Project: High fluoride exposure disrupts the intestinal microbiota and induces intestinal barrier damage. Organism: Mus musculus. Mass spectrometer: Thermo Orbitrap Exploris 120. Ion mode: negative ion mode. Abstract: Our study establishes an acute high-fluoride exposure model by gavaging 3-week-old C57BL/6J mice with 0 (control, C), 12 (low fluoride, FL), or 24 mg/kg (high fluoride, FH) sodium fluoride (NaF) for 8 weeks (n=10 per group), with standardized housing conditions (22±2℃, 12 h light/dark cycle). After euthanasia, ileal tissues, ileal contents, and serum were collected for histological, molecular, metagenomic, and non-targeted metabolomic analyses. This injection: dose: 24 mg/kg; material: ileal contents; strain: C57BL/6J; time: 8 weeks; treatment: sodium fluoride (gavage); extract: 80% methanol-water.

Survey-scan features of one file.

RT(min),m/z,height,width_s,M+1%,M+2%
0.61,343.1234,1.0e6,2,-,-
0.61,286.9773,9.4e5,2,-,-
0.61,939.3330,9.2e5,1,-,-
0.61,74.0246,8.9e5,1,-,-
0.61,510.1432,8.0e5,1,-,-
0.61,834.2480,7.8e5,1,-,-
0.61,202.0830,7.6e5,3,-,-
0.61,396.0180,7.2e5,2,-,-
0.61,634.1742,5.0e5,1,-,-
0.61,349.1828,5.0e5,1,-,-
0.61,959.2659,3.8e5,1,-,-
0.61,777.2794,3.6e5,1,-,-
0.61,516.2035,3.0e6,1,15,-
0.61,613.1192,2.8e6,2,19,-
0.61,394.1011,2.7e6,3,14,-
0.61,540.1603,2.5e6,1,-,-
0.61,937.2235,2.5e6,2,37,20
0.61,354.1507,2.4e6,1,-,-
0.61,840.3083,1.8e6,1,-,-
0.61,501.1926,1.6e6,1,-,-
0.61,366.1065,1.4e6,1,-,-
0.61,205.0826,1.3e6,1,-,-
0.61,798.2497,1.2e6,1,43,-
0.61,622.2192,1.2e6,2,-,-
0.61,474.1810,1.1e6,1,-,-
0.61,521.0325,1.1e6,1,-,-
0.61,364.0910,1.1e6,2,-,-
0.61,87.8039,1.1e6,3,-,-
0.61,694.2369,7.8e5,3,-,-
0.61,784.2717,7.5e5,1,-,-
0.61,356.1665,7.2e5,1,-,-
0.61,738.1335,5.8e5,1,-,-
0.61,79.9575,5.0e5,1,-,-
0.61,102.0558,4.9e5,2,-,-
0.61,635.1579,4.5e5,1,-,-
0.62,328.1240,2.8e6,1,-,-
0.62,499.0503,2.6e6,2,-,-
0.62,642.1912,2.1e6,3,35,-
0.62,775.1714,2.1e6,3,34,-
0.62,119.0347,2.1e6,3,-,-
0.62,101.0242,1.9e6,22,-,-
0.62,678.2558,1.7e6,2,-,-
0.62,113.0242,1.7e6,4,-,-
0.62,175.0720,1.6e6,1,-,-
0.62,551.1713,1.5e6,2,-,-
0.62,716.1512,1.3e6,2,-,-
0.62,143.0346,1.2e6,3,-,-
0.62,71.0137,1.1e6,4,-,-
0.62,154.0176,9.1e5,3,-,-
0.62,312.0928,8.7e5,2,-,-
0.62,900.1854,7.8e5,1,-,-
0.62,411.0738,7.7e5,3,-,-
0.62,929.3035,7.3e5,3,-,-
0.62,856.2890,7.2e5,2,-,-
0.62,125.0066,6.6e5,2,-,-
0.62,530.2188,6.6e5,1,-,-
0.62,321.1406,6.3e5,1,-,-
0.62,808.2379,6.2e5,4,-,-
0.62,841.1654,6.0e5,1,-,-
0.62,164.0384,5.1e5,2,-,-
0.62,797.2149,4.8e5,1,-,-
0.62,314.1085,4.7e5,1,-,-
0.62,445.0718,4.7e5,1,-,-
0.62,232.0932,3.9e5,2,-,-
0.62,952.2807,2.4e6,3,44,-
0.62,131.0823,1.7e6,3,-,-
0.62,605.1525,1.6e6,2,-,-
0.62,848.1865,1.2e6,3,45,-
0.62,212.0618,9.5e5,3,-,-
0.62,374.0357,9.5e5,2,-,-
0.62,277.0689,7.8e5,2,-,-
0.62,355.1231,6.4e5,2,-,-
0.62,385.1011,4.5e5,2,-,-
0.62,102.9565,4.3e5,1,-,-
0.62,87.9153,3.7e5,1,-,-
0.63,161.0452,3.0e6,19,-,-
0.63,305.0637,2.4e6,2,-,-
0.63,233.0772,1.4e6,3,-,-
0.63,524.0811,1.4e6,3,-,-
0.63,878.2036,1.4e6,2,-,-
0.63,636.1970,1.3e6,3,31,-
0.63,77.9106,1.1e6,1,-,-
0.63,438.1278,1.1e6,3,-,-
0.63,767.2520,1.1e6,2,-,-
0.63,605.1989,1.0e6,2,-,-
0.63,263.0833,9.6e5,2,-,-
0.63,307.0613,8.8e5,3,-,-
0.63,555.1504,7.1e5,3,-,-
0.63,253.0565,5.5e5,2,-,-
0.63,769.2499,4.7e5,3,-,-
0.63,245.0426,3.2e6,4,-,-
0.63,686.1337,2.4e6,3,23,36
0.63,275.0532,2.4e6,3,-,-
0.63,553.1531,2.4e6,3,-,-
0.63,181.9656,2.3e6,4,-,-
0.63,210.0646,2.3e6,3,-,-
0.63,357.1028,2.3e6,5,-,-
0.63,453.1183,1.6e6,4,-,-
0.63,320.0649,1.4e6,3,-,-
0.63,399.1179,1.3e6,2,-,-
